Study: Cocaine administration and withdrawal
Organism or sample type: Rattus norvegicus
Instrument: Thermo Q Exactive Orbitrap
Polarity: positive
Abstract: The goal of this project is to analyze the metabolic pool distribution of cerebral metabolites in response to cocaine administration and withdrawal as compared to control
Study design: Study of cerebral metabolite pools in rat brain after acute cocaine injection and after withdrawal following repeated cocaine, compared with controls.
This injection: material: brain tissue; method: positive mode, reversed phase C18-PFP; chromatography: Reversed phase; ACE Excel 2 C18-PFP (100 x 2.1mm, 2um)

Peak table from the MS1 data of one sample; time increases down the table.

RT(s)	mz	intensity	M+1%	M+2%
351	625.3	3.5e4	63	-
351	649.4	3.2e4	-	-
351	883.6	3.1e4	-	-
351	753.7	3.0e4	-	-
351	864.3	3.0e4	-	-
351	662.5	2.9e4	-	-
351	648.4	2.9e4	-	-
351	766.5	2.9e4	-	-
351	660.3	2.8e4	-	-
351	375.4	1.2e5	-	-
351	910.5	4.9e4	-	-
351	407.5	4.8e4	-	-
351	936.7	4.5e4	44	-
351	368.4	3.6e4	-	-
351	605.4	3.2e4	-	-
351	960.0	3.1e4	93	-
351	804.3	2.9e4	-	-
352	393.4	7.9e4	-	-
352	372.9	6.8e4	-	-
352	886.7	5.8e4	-	-
352	984.8	4.4e4	-	-
352	401.2	4.3e4	-	-
352	685.3	4.0e4	-	-
352	95.5	3.9e4	-	-
352	889.5	3.8e4	-	-
352	759.5	3.6e4	-	-
352	733.7	3.0e4	-	-
352	977.6	2.9e4	75	-
352	93.1	2.8e4	-	-
352	387.4	5.9e4	-	-
352	817.2	4.5e4	-	-
352	969.5	4.1e4	61	-
352	989.7	3.9e4	-	-
352	849.5	3.5e4	-	-
353	971.5	3.5e4	-	-
353	627.8	3.5e4	-	-
353	961.7	3.2e4	-	-
353	404.1	3.2e4	-	-
354	975.5	3.6e4	-	-
355	511.3	3.1e4	-	-
355	999.4	6.6e4	-	-
355	452.7	3.1e4	-	-
356	881.5	6.0e4	-	-
356	512.1	3.2e4	-	-
356	826.2	9.1e4	60	-
356	440.1	6.5e4	-	-
356	426.1	6.3e4	-	-
356	511.0	5.8e4	-	-
356	408.5	5.7e4	-	-
356	801.3	5.6e4	-	-
356	495.0	5.0e4	-	-
356	494.0	3.7e4	-	-
356	421.9	3.6e4	-	-
356	907.0	2.9e4	-	-
357	185.1	8.8e4	-	-
357	265.0	7.2e4	-	-
357	603.5	6.3e4	-	-
357	510.2	5.0e4	-	-
357	904.0	4.0e4	87	-
357	864.5	4.0e4	77	-
357	818.4	3.5e4	-	-
357	795.3	3.1e4	-	-
357	826.6	1.0e5	54	-
357	619.7	7.4e4	-	-
357	496.2	6.5e4	-	-
357	819.1	6.0e4	23	25
357	153.2	5.7e4	-	-
357	619.1	5.5e4	-	-
357	527.6	4.6e4	-	-
357	825.8	3.9e4	-	-
357	873.3	3.4e4	-	-
358	412.9	1.3e5	-	-
358	528.5	1.0e5	46	28
358	439.0	7.3e4	-	-
358	453.2	7.2e4	-	-
358	507.7	5.5e4	41	-
358	497.1	4.6e4	-	-
358	459.2	3.5e4	39	-
358	409.4	6.9e4	-	-
358	160.5	6.2e4	-	-
358	482.0	4.4e4	-	-
358	385.1	3.9e4	-	-
358	681.6	3.2e4	-	-
359	262.4	5.1e4	-	-
359	312.2	4.9e4	-	-
359	503.2	4.0e4	-	-
359	505.3	3.5e4	-	-
359	482.4	3.3e4	-	-
360	377.0	3.7e4	-	-
360	678.2	3.0e4	-	-
360	628.2	4.7e4	-	-
360	394.0	4.4e4	-	-
360	535.9	4.1e4	-	-
360	379.0	3.9e4	-	-
360	320.1	3.6e4	-	-
360	228.4	3.5e4	-	-
360	298.1	3.5e4	-	-
360	317.0	3.2e4	-	-
360	336.9	3.2e4	-	-
360	306.8	3.2e4	-	-
